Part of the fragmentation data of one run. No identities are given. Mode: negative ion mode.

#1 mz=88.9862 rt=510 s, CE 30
No.	m/z	Abund
1	59.012	37
2	60.991	44
3	71.012	100
4	76.990	21
5	87.007	96
6	88.986	23

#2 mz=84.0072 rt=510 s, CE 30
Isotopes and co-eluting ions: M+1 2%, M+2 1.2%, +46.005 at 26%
No.	m/z	Abund
1	57.033	33
2	57.992	98
3	68.954	98
4	84.007	100

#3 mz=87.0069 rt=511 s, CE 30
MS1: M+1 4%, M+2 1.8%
No.	m/z	Abund
1	50.982	2
2	69.464	4
3	69.468	6
4	80.245	3
5	87.007	100

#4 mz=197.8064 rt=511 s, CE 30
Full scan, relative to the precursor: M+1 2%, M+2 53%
No.	m/z	Abund
1	160.840	33
2	162.837	88
3	197.806	100

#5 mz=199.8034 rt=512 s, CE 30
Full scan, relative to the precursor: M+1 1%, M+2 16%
No.	m/z	Abund
1	59.012	2
2	139.111	2
3	156.101	2
4	162.837	62
5	164.834	55
6	199.803	100

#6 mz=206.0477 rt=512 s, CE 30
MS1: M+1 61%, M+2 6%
No.	m/z	Abund
1	79.956	15
2	86.023	83
3	98.059	90
4	114.018	15
5	125.871	32
6	142.049	76
7	157.861	20
8	164.037	68
9	191.024	47
10	206.048	100

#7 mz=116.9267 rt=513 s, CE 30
No.	m/z	Abund
1	59.012	3
2	71.048	2
3	72.007	3
4	73.028	37
5	74.023	3
6	90.008	2
7	99.007	4
8	99.924	13
9	100.924	2
10	116.927	100

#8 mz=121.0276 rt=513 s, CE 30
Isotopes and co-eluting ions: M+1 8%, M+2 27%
No.	m/z	Abund
1	65.997	1
2	66.033	2
3	67.028	1
4	67.996	2
5	79.028	2
6	82.015	1
7	94.028	17
8	95.023	1
9	108.020	1
10	121.028	100

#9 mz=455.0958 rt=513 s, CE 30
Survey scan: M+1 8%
No.	m/z	Abund
1	78.957	45
2	96.968	100
3	138.978	4
4	199.000	15
5	213.016	16
6	241.072	5
7	255.088	11
8	455.096	35

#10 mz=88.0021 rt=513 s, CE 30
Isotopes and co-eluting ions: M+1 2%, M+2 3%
No.	m/z	Abund
1	59.012	47
2	60.991	60
3	71.012	100
4	88.002	55

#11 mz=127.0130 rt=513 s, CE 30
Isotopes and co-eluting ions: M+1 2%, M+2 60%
No.	m/z	Abund
1	69.088	13
2	69.092	16
3	82.028	28
4	83.049	8
5	84.044	29
6	85.027	9
7	85.039	42
8	86.023	16
9	127.013	100

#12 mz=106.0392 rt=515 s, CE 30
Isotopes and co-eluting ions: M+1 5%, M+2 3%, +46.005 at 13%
No.	m/z	Abund
1	64.005	4
2	64.017	10
3	65.013	24
4	65.997	10
5	106.039	100

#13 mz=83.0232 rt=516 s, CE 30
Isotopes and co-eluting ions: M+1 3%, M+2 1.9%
No.	m/z	Abund
1	66.958	2
2	83.023	100

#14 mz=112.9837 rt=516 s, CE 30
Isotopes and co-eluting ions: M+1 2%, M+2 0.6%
No.	m/z	Abund
1	68.994	100
2	69.033	6
3	71.023	6
4	72.007	5
5	85.028	4
6	86.023	4
7	96.007	4
8	112.984	6

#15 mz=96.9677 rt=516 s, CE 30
No.	m/z	Abund
1	78.957	100
2	96.968	17

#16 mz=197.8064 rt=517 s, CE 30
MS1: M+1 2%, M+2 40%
No.	m/z	Abund
1	103.918	3
2	160.840	33
3	162.837	90
4	197.806	100

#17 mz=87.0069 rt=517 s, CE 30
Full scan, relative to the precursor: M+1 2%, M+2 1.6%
No.	m/z	Abund
1	59.012	3
2	74.994	2
3	87.007	100

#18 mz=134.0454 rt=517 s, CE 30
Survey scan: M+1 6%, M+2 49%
No.	m/z	Abund
1	65.013	2
2	65.997	1
3	92.024	17
4	107.034	18
5	134.045	100

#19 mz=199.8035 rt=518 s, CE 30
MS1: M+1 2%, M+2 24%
No.	m/z	Abund
1	103.918	3
2	139.074	2
3	139.111	2
4	162.837	59
5	164.834	54
6	199.803	100

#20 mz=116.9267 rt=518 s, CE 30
No.	m/z	Abund
1	59.012	2
2	71.048	2
3	72.007	2
4	73.028	38
5	74.023	5
6	90.008	3
7	99.007	4
8	99.924	14
9	100.924	2
10	116.927	100

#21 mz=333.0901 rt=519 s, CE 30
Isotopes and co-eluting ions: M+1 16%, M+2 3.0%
No.	m/z	Abund
1	70.041	72
2	70.044	93
3	104.033	91
4	130.085	73
5	160.840	63
6	162.837	53
7	171.076	81
8	225.050	100
9	246.942	58
10	315.063	53

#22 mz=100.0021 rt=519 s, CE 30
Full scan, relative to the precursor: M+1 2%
No.	m/z	Abund
1	57.033	40
2	58.028	3
3	59.012	12
4	71.012	4
5	72.991	50
6	73.028	21
7	73.039	3
8	83.012	3
9	100.002	100

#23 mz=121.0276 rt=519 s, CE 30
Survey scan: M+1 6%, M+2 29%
No.	m/z	Abund
1	61.987	1
2	66.033	1
3	67.028	1
4	69.089	1
5	79.028	2
6	82.015	1
7	94.028	17
8	95.023	1
9	108.020	1
10	121.028	100

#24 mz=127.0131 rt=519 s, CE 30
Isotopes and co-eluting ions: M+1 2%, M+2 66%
No.	m/z	Abund
1	82.028	42
2	83.048	9
3	84.044	11
4	85.028	5
5	85.039	36
6	86.023	8
7	100.039	8
8	101.005	6
9	110.023	8
10	127.013	100

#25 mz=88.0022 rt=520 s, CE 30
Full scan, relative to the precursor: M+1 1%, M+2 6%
No.	m/z	Abund
1	59.012	57
2	60.991	76
3	71.012	100
4	88.002	54

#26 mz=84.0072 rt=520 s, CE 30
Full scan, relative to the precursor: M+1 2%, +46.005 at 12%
No.	m/z	Abund
1	57.033	29
2	57.992	100
3	68.954	92

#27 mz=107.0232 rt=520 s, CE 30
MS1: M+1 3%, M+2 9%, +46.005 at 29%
No.	m/z	Abund
1	64.005	13
2	65.013	100
3	65.997	49
4	90.008	7
5	107.023	24

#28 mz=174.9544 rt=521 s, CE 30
No.	m/z	Abund
1	118.964	14
2	134.034	4
3	146.959	100
4	148.050	7
5	174.954	11

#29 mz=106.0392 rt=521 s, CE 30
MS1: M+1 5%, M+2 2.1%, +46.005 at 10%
No.	m/z	Abund
1	64.005	4
2	64.017	11
3	65.013	28
4	65.997	10
5	79.028	2
6	106.039	100

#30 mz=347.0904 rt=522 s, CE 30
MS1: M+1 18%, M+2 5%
No.	m/z	Abund
1	74.023	43
2	89.005	16
3	118.049	100
4	151.086	16
5	153.101	27
6	171.076	92
7	215.102	54
8	239.066	42
9	329.080	36
10	347.091	39

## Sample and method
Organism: Homo sapiens
Preparation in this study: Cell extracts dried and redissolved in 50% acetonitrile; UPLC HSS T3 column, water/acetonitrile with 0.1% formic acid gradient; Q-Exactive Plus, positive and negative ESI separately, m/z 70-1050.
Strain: RKO
Time: 72 h pyruvate deprivation
Method: negative mode, HSS T3 reversed phase
Treatment: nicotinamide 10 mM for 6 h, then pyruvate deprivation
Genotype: wild type (negative control shRNA)
Material: colorectal cancer cells
Study: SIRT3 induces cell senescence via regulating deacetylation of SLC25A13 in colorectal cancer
